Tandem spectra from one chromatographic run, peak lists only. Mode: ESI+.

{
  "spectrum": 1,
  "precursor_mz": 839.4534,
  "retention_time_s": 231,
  "mzs": [169.111,227.087,263.128,310.129,340.177,381.206,409.202,410.205,455.260,480.278,489.234,508.274,509.276,583.323,584.326,607.345,608.349,809.423],
  "intensities": [184,252,131,186,131,363,872,196,130,256,312,999,287,513,180,380,148,125]
}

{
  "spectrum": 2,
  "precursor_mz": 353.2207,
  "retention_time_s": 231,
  "mzs": [110.042,120.053,123.016,174.106,179.098,185.049,197.110,213.046,217.034,221.087,229.043,235.086,256.060,257.041,294.230,351.166,351.205,353.221],
  "intensities": [63,43,40,49,91,54,55,68,38,44,117,39,58,63,39,108,344,999]
}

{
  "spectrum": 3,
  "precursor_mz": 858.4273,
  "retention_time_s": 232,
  "mzs": [86.063,169.112,183.129,189.067,211.126,229.138,231.154,263.126,338.125,360.185,409.202,437.200,441.301,454.180,508.275,550.284,727.354,858.428],
  "intensities": [111,241,137,223,185,159,198,149,122,183,360,231,138,107,199,107,137,999]
}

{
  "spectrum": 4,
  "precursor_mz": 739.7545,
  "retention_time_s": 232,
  "mzs": [70.029,86.064,150.034,183.129,189.066,199.089,211.126,227.087,229.140,263.127,340.177,342.172,455.260,489.234,583.325,584.330,718.361,718.865],
  "intensities": [284,385,322,268,774,247,263,673,377,638,217,324,356,324,999,411,208,199]
}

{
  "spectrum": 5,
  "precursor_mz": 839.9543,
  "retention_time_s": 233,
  "mzs": [169.112,189.068,227.085,263.127,310.127,360.184,381.207,409.202,410.207,455.260,480.279,489.236,508.274,509.276,583.323,584.318,607.342,608.347],
  "intensities": [220,240,234,212,213,132,303,779,209,139,193,225,999,252,402,196,396,146]
}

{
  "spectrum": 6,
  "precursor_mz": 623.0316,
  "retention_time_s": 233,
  "mzs": [189.067,229.138,289.931,331.944,351.951,353.947,373.957,393.964,413.971,415.965,455.984,457.976,475.990,477.985,540.004,541.008,558.014,623.032],
  "intensities": [236,55,56,114,81,50,46,203,141,120,158,59,219,351,979,104,329,999]
}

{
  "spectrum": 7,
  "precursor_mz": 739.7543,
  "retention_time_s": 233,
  "mzs": [70.029,86.063,120.053,150.034,183.129,189.067,211.126,227.086,229.139,263.127,326.196,342.172,455.258,583.324,584.322,718.363,718.861,736.410],
  "intensities": [256,319,222,177,222,999,351,402,426,365,201,220,197,613,250,363,245,499]
}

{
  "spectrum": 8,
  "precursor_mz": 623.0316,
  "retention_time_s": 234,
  "mzs": [189.067,269.924,289.931,329.947,331.944,351.950,353.946,393.964,413.971,415.966,455.984,457.979,475.989,477.985,540.004,541.007,558.016,623.031],
  "intensities": [124,49,88,49,138,92,50,249,161,128,200,77,272,395,999,108,336,971]
}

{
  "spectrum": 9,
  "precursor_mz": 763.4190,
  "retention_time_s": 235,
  "mzs": [70.029,86.027,86.063,120.052,155.059,171.054,189.067,190.072,211.129,229.138,263.125,326.195,360.181,361.186,488.249,573.336,583.327,601.332],
  "intensities": [57,82,108,121,59,76,999,94,54,130,127,51,133,51,46,63,49,55]
}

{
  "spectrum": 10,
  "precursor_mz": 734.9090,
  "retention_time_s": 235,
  "mzs": [70.029,86.027,86.063,120.053,155.058,169.112,183.129,189.066,190.070,227.087,229.138,244.113,263.125,326.197,342.171,360.182,644.009,718.368],
  "intensities": [49,58,142,101,45,56,59,999,77,59,163,47,83,49,57,45,241,50]
}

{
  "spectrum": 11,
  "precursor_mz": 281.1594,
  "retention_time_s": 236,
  "mzs": [123.066,130.977,140.024,167.001,167.038,168.042,185.051,186.052,191.003,195.036,205.057,206.062,213.047,233.056,238.081,251.067,252.068,281.159],
  "intensities": [23,33,133,32,891,51,999,85,25,49,52,25,233,55,222,125,26,272]
}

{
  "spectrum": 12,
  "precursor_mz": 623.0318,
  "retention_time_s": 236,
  "mzs": [189.067,269.923,289.930,290.915,291.925,331.944,351.951,393.963,413.970,415.967,455.983,457.979,475.989,477.986,540.004,541.007,558.016,623.032],
  "intensities": [97,48,80,46,45,116,88,222,133,139,178,66,238,372,964,93,318,999]
}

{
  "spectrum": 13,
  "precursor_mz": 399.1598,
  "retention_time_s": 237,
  "mzs": [120.053,167.038,168.042,181.057,185.050,186.054,195.036,213.048,214.052,234.134,248.103,249.105,266.115,267.118,268.120,294.112,325.132],
  "intensities": [13,90,19,11,268,42,43,177,30,13,139,38,999,196,22,27,10]
}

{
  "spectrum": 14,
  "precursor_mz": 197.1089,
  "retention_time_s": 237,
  "mzs": [70.030,72.046,80.016,98.029,111.999,124.085,126.053,130.974,137.045,141.113,148.987,153.042,154.051,155.047,169.110,170.113,180.079,197.110],
  "intensities": [403,123,78,622,56,443,48,142,47,172,48,135,999,75,271,59,70,407]
}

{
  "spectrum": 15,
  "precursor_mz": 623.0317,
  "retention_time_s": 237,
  "mzs": [189.067,269.923,273.121,289.931,331.944,351.952,373.956,393.963,413.971,415.967,455.983,457.980,475.989,477.985,540.004,541.007,558.015,623.031],
  "intensities": [248,46,53,64,124,76,47,238,127,122,181,55,225,368,999,85,332,883]
}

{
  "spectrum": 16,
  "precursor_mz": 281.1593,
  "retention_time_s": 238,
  "mzs": [130.975,140.024,148.989,155.061,167.039,168.044,185.050,186.053,191.066,192.067,195.035,205.058,213.049,233.053,234.116,238.081,251.066,281.161],
  "intensities": [71,113,85,45,706,48,999,92,32,27,47,39,141,32,30,186,143,213]
}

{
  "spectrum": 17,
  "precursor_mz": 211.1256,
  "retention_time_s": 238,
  "mzs": [70.030,72.009,86.063,98.029,99.033,107.057,114.061,134.995,138.102,154.049,155.055,155.130,167.037,169.054,183.129,185.050,194.097,211.126],
  "intensities": [437,92,122,590,71,72,205,84,623,964,81,138,76,88,429,79,91,999]
}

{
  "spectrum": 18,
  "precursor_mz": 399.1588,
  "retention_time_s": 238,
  "mzs": [70.029,110.044,120.053,129.075,167.037,185.050,186.053,195.034,213.048,214.050,248.103,249.104,266.115,267.119,268.119,325.127,359.197,397.178],
  "intensities": [29,20,27,27,133,341,51,55,178,37,120,23,999,186,42,26,21,27]
}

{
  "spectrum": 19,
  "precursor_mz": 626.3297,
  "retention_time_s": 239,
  "mzs": [70.029,116.043,183.128,184.132,188.025,206.037,211.126,212.129,229.138,273.121,274.124,301.118,302.120,326.197,398.175,541.005,623.031,624.034],
  "intensities": [105,144,768,90,139,259,528,82,109,999,153,571,113,156,184,101,919,209]
}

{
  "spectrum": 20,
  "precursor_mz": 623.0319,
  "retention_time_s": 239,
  "mzs": [183.129,206.038,211.126,273.121,301.118,331.944,351.951,393.963,398.174,413.970,415.966,455.983,475.990,477.985,540.004,541.005,558.014,623.031],
  "intensities": [400,93,268,488,325,132,88,228,111,142,131,203,223,406,999,92,322,993]
}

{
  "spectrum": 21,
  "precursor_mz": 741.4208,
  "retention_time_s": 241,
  "mzs": [86.064,183.128,211.126,227.101,231.154,255.098,256.101,283.095,284.098,380.153,381.156,382.160,441.300,465.244,466.248,493.240,494.244,606.327],
  "intensities": [21,42,32,106,40,505,85,999,176,862,217,34,22,96,30,227,76,37]
}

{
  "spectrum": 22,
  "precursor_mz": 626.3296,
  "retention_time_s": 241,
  "mzs": [70.030,116.042,183.129,188.025,206.037,211.126,229.138,273.121,274.124,301.118,302.122,326.197,398.175,541.007,559.019,622.027,623.031,624.033],
  "intensities": [51,68,407,63,122,261,60,462,77,296,59,70,90,134,49,46,999,228]
}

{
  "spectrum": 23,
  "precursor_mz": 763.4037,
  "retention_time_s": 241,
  "mzs": [189.067,229.138,244.113,263.126,283.095,364.212,380.152,463.286,464.288,551.247,618.329,646.323,647.322,664.334,665.337,745.392,746.396,763.402],
  "intensities": [57,32,98,28,39,51,51,224,46,24,37,74,30,168,65,119,53,999]
}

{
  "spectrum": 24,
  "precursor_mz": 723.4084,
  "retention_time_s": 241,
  "mzs": [86.027,86.064,120.053,169.113,171.054,189.066,211.127,227.099,229.138,255.098,263.124,283.095,284.099,318.134,326.195,380.152,381.155,493.242],
  "intensities": [82,138,133,90,107,490,102,133,236,534,133,999,175,83,85,716,189,166]
}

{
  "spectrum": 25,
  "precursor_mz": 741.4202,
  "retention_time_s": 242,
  "mzs": [70.029,86.064,183.129,211.125,227.101,229.137,231.153,255.098,256.102,263.124,283.095,284.099,380.153,381.157,465.244,493.241,494.243,606.326],
  "intensities": [38,32,58,43,109,33,67,544,106,32,999,173,916,219,70,223,63,36]
}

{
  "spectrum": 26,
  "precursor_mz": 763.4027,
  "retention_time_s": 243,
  "mzs": [70.030,86.064,120.054,129.076,169.112,183.127,189.066,229.137,244.115,263.123,326.197,463.283,464.287,646.320,664.336,665.337,745.395,763.402],
  "intensities": [72,74,127,88,74,113,183,99,329,95,72,216,103,79,180,72,146,999]
}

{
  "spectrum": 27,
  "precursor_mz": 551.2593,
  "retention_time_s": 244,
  "mzs": [70.029,129.074,147.052,167.037,185.050,211.127,213.047,229.140,244.114,245.114,264.099,280.131,281.134,282.137,292.095,308.128,309.131,549.370],
  "intensities": [33,19,54,17,44,17,72,30,114,17,24,999,231,21,16,306,93,34]
}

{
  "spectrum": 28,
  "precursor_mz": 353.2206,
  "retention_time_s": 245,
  "mzs": [86.063,130.980,131.060,166.957,175.089,185.111,193.076,203.089,208.093,209.096,223.036,235.154,254.102,259.153,260.157,335.212,351.205,353.219],
  "intensities": [86,73,72,72,78,75,370,292,382,92,97,148,370,470,76,76,430,999]
}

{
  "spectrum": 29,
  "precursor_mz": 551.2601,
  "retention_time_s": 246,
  "mzs": [70.029,129.075,136.050,147.051,183.129,185.052,211.127,213.049,226.138,229.138,244.114,263.125,280.131,281.134,282.139,308.127,309.131,549.374],
  "intensities": [38,26,25,57,24,45,24,76,25,58,133,23,999,251,26,298,88,66]
}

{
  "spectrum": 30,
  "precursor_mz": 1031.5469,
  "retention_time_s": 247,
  "mzs": [70.030,120.053,171.053,211.127,227.087,229.137,263.128,360.184,979.492,995.513,996.518,997.489,998.499,1013.538,1014.520,1015.521,1016.535,1031.547],
  "intensities": [178,112,127,108,127,153,158,150,107,131,150,455,226,262,707,404,161,999]
}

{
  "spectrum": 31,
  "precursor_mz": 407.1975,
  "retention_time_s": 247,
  "mzs": [70.028,110.042,120.052,129.075,130.975,164.962,170.033,197.107,211.126,263.068,281.077,308.111,350.125,351.133,352.138,353.140,405.244,407.198],
  "intensities": [16,10,22,14,12,9,9,20,18,25,9,22,11,117,35,10,15,999]
}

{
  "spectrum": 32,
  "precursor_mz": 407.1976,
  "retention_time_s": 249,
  "mzs": [70.030,86.064,110.041,115.057,116.042,120.053,129.074,136.050,151.065,197.109,211.126,217.126,226.140,351.132,405.186,405.221,405.254,407.196],
  "intensities": [166,57,105,54,55,172,64,63,47,104,113,47,75,188,61,102,229,999]
}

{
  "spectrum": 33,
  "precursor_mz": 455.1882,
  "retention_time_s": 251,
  "mzs": [70.030,129.075,167.039,185.050,186.055,195.036,212.064,213.048,214.049,262.117,266.115,280.131,281.134,282.136,296.091,297.094,308.128,324.088],
  "intensities": [22,24,116,293,45,55,66,269,49,30,35,999,260,22,116,33,63,22]
}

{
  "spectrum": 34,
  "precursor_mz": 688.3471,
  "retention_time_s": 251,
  "mzs": [70.030,86.063,120.054,129.075,136.050,143.056,155.057,169.074,183.130,197.110,211.127,229.138,326.198,335.140,336.143,363.138,460.195,542.258],
  "intensities": [128,189,189,233,203,136,153,130,594,133,518,220,339,999,225,543,158,137]
}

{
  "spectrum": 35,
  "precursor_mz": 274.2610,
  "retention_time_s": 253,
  "mzs": [70.030,88.044,102.062,103.066,106.056,148.989,172.051,230.231,256.247,257.252,274.260],
  "intensities": [31,104,26,18,82,24,21,21,282,48,999]
}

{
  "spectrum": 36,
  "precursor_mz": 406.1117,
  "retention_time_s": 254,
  "mzs": [130.038,167.050,205.057,206.063,209.052,233.054,332.107,333.115,334.124,335.128,345.116,346.120,360.105,361.112,362.119,363.123,388.102,406.113],
  "intensities": [38,62,54,66,36,77,50,54,999,310,96,33,83,142,253,85,90,653]
}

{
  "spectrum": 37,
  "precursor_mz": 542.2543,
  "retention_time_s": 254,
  "mzs": [70.030,129.075,136.049,229.138,263.124,266.116,280.131,324.127,391.209,511.740,520.236,520.740,527.249,528.257,533.247,533.751,534.246,542.252],
  "intensities": [67,60,47,41,64,66,52,39,37,53,114,101,40,83,174,94,74,999]
}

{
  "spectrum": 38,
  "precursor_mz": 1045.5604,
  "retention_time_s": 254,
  "mzs": [136.050,198.204,199.089,227.086,455.319,768.453,983.503,992.517,993.507,1009.543,1010.533,1011.517,1012.508,1027.550,1028.537,1029.534,1030.534,1045.563],
  "intensities": [64,68,64,85,74,104,69,63,148,126,168,414,259,194,762,420,88,999]
}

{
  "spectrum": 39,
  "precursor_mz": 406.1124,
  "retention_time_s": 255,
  "mzs": [167.051,205.057,206.065,209.053,233.055,332.107,333.115,334.124,335.127,336.128,345.116,346.121,360.103,361.112,362.120,363.124,388.100,406.111],
  "intensities": [74,60,44,40,86,74,74,999,331,44,90,40,76,164,325,76,107,644]
}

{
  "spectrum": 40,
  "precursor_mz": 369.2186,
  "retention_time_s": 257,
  "mzs": [70.031,84.996,119.057,130.038,130.975,133.075,147.093,161.073,165.036,175.091,176.094,188.063,193.103,203.088,221.099,222.104,273.118,351.210],
  "intensities": [107,354,113,104,128,153,86,353,104,999,126,85,162,253,686,129,185,178]
}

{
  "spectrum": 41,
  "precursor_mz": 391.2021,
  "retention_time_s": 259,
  "mzs": [110.042,120.054,130.976,136.050,148.987,197.110,265.115,315.117,389.215,391.202],
  "intensities": [27,20,54,20,21,29,15,11,138,999]
}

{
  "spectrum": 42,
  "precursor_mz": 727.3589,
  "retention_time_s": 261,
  "mzs": [70.030,86.063,116.042,129.074,143.056,171.056,183.129,211.126,212.125,229.139,263.122,307.072,326.198,374.152,375.158,402.151,403.156,622.027],
  "intensities": [62,72,94,72,62,61,413,467,64,146,67,131,225,999,337,420,104,68]
}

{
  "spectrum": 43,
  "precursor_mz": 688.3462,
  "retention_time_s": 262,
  "mzs": [70.029,116.043,183.129,184.132,211.126,212.130,229.139,250.047,268.057,269.060,326.197,327.199,335.140,336.143,363.137,364.141,460.193,461.196],
  "intensities": [43,133,585,75,477,88,75,60,346,50,167,34,999,227,563,124,90,39]
}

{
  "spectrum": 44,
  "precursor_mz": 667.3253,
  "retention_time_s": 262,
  "mzs": [70.029,120.053,127.059,129.076,150.983,185.050,195.035,211.123,213.047,215.121,229.139,263.124,264.099,265.102,280.128,292.096,293.099,294.103],
  "intensities": [20,37,16,33,19,41,24,16,36,19,22,23,999,166,22,977,192,22]
}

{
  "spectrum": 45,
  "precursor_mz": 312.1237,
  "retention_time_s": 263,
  "mzs": [140.024,167.038,168.041,181.056,185.050,186.053,194.050,195.035,213.048,214.051,248.104,249.089,249.111,266.115,267.117,280.023,295.049,298.035],
  "intensities": [47,580,60,30,999,103,31,72,265,23,163,17,15,426,72,17,68,30]
}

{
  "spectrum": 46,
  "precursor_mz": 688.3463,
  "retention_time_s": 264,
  "mzs": [70.030,116.042,129.075,183.128,184.132,211.126,212.127,229.138,268.058,269.061,326.197,327.199,335.141,336.144,363.137,364.140,460.196,461.200],
  "intensities": [47,101,49,593,68,414,73,129,274,48,165,44,999,264,619,139,129,51]
}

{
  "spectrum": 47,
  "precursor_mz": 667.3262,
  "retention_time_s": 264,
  "mzs": [70.031,86.063,120.053,127.059,129.075,136.052,155.057,185.055,213.048,226.138,229.139,244.111,263.125,264.099,265.103,266.105,292.096,293.099],
  "intensities": [43,39,51,26,44,33,28,36,39,32,49,25,38,999,235,28,864,218]
}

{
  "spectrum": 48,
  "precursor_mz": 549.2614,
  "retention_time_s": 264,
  "mzs": [70.029,86.064,116.041,129.077,136.048,169.111,183.129,211.126,229.138,263.126,308.132,326.195,337.129,540.257,540.753,546.346,547.357,549.264],
  "intensities": [119,94,72,93,110,53,90,175,252,97,57,63,78,105,109,194,999,719]
}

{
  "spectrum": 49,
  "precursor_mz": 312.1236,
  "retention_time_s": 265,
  "mzs": [130.974,140.024,167.038,168.041,181.055,185.050,186.054,194.051,195.035,213.048,214.049,248.103,249.105,266.115,267.118,280.025,295.045,298.032],
  "intensities": [17,42,646,78,43,999,128,24,87,225,22,145,21,500,70,23,52,23]
}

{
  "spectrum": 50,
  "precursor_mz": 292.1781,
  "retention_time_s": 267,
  "mzs": [81.036,93.039,103.023,110.040,120.053,121.056,130.977,131.023,148.989,164.961,166.062,167.065,169.075,223.030,235.064],
  "intensities": [31,46,79,39,999,167,102,69,62,47,93,42,32,31,31]
}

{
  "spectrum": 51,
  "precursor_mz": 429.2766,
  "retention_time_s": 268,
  "mzs": [110.042,116.045,120.052,129.076,130.975,133.038,148.987,155.056,166.960,197.108,215.120,223.031,229.135,231.112,387.231,388.234,427.235,429.276],
  "intensities": [45,32,41,85,48,49,65,34,36,41,35,62,34,32,104,60,41,999]
}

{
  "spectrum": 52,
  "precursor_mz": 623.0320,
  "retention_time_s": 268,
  "mzs": [269.923,289.932,331.943,351.952,353.946,373.955,393.964,395.959,413.971,415.967,455.984,457.979,475.989,477.985,540.004,541.005,558.016,623.032],
  "intensities": [53,70,125,94,50,45,234,47,156,121,197,67,225,389,999,98,316,913]
}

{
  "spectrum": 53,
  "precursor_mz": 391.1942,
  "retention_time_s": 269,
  "mzs": [120.054,130.973,147.059,148.987,154.991,197.109,199.128,211.062,227.056,318.117,335.122,359.161,360.163,374.182,375.188,376.186,389.218,391.194],
  "intensities": [48,37,36,47,43,68,33,157,40,42,114,188,85,508,100,37,138,999]
}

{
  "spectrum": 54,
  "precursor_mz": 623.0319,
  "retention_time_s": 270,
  "mzs": [289.931,290.915,331.944,351.951,353.947,373.955,393.964,395.960,413.970,415.966,455.983,457.979,475.990,477.986,540.004,541.005,558.015,623.031],
  "intensities": [70,53,107,85,49,53,229,48,151,132,195,62,221,374,999,87,319,856]
}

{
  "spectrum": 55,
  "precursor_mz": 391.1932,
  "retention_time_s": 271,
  "mzs": [110.043,130.977,154.992,166.997,195.066,197.107,211.059,333.192,335.119,359.159,360.159,374.186,389.215],
  "intensities": [249,366,286,324,283,354,381,366,347,366,253,999,693]
}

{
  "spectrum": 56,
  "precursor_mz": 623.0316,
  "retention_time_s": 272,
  "mzs": [269.924,289.931,290.914,331.944,351.952,373.958,393.964,395.960,413.971,415.966,455.983,457.979,475.990,477.986,540.004,541.007,558.015,623.031],
  "intensities": [46,81,44,131,101,46,259,44,135,122,204,68,227,390,999,98,306,886]
}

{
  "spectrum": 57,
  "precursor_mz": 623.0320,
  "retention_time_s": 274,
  "mzs": [269.924,289.930,291.928,331.945,351.951,353.947,393.965,395.960,413.970,415.966,455.984,457.979,475.990,477.986,540.004,541.006,558.015,623.032],
  "intensities": [44,75,47,122,83,45,235,47,160,135,171,68,241,373,991,99,334,999]
}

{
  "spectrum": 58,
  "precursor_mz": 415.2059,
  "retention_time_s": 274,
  "mzs": [91.022,105.041,107.056,117.041,119.057,120.060,129.029,130.976,133.039,133.076,135.054,136.057,226.139],
  "intensities": [43,15,102,45,999,104,12,13,25,11,124,31,10]
}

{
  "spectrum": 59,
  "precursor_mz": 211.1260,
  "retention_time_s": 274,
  "mzs": [70.030,86.063,92.988,94.039,98.029,99.033,112.001,114.063,126.051,137.045,138.102,153.043,154.049,155.055,155.130,166.099,183.128,211.126],
  "intensities": [395,254,73,66,999,86,109,308,98,125,733,146,834,76,228,78,633,668]
}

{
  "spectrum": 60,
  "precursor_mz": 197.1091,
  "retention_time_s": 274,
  "mzs": [70.030,72.046,95.018,98.029,100.045,121.003,124.086,125.042,130.974,137.046,141.112,152.084,153.041,154.049,155.053,169.111,180.080,197.109],
  "intensities": [418,181,134,464,104,140,398,87,56,81,169,72,210,999,65,401,83,419]
}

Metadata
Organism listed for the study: Skin microbe isolates
Instrument: impact HD
Sample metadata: medium: TSB; extract: SPE HLB, 100% MeOH elution; material: culture extract of skin isolate; setting: human skin isolate
Data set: Human Skin Microbiome Isolates
Keywords: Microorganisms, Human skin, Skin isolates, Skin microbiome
